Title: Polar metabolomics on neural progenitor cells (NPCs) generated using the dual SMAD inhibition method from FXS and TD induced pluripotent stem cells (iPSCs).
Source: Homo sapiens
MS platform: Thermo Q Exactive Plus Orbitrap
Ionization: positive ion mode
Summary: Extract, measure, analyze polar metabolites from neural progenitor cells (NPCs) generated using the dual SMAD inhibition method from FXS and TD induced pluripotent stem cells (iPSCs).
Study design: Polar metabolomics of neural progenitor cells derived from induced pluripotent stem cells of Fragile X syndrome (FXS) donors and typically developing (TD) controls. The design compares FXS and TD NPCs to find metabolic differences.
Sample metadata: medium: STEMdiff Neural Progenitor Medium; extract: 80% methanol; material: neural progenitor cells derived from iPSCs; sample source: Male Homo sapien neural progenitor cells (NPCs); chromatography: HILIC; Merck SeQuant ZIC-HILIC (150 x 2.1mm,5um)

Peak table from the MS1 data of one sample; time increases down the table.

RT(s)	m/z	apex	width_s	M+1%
620	425.044	1.3e5	11	-
620	392.166	1.2e5	13	-
620	208.982	1.1e5	19	-
620	136.039	1.0e5	13	-
620	200.164	4.5e4	13	-
621	404.025	9.5e4	11	-
621	404.095	9.2e4	11	-
621	442.146	5.9e4	9	-
621	186.221	4.8e4	13	-
621	82.066	4.8e4	20	-
622	316.961	4.9e4	39	-
622	124.044	4.6e4	9	-
622	109.065	4.3e4	13	-
622	139.075	4.0e4	16	-
624	290.145	2.0e5	11	-
625	183.975	6.8e4	19	-
625	322.965	5.5e4	20	-
625	241.179	4.8e4	13	-
625	152.107	3.7e4	23	-
627	414.884	1.2e5	19	-
627	458.848	7.3e4	17	-
627	399.890	6.1e4	20	-
627	402.840	5.8e4	16	-
627	106.087	5.4e4	27	-
627	277.967	4.9e4	16	-
627	418.842	4.0e4	12	-
627	382.883	3.8e4	13	-
628	336.140	3.9e5	10	11
628	828.088	2.2e5	19	-
628	291.082	2.2e5	10	-
628	300.983	2.2e5	27	-
628	261.037	9.6e4	12	-
628	313.064	9.0e4	7	-
628	484.276	6.2e4	12	-
628	259.957	5.9e4	59	-
628	417.068	5.8e4	7	-
628	496.833	5.1e4	13	-
628	439.882	4.9e4	14	-
628	181.097	3.9e4	13	-
630	395.086	4.6e5	12	16
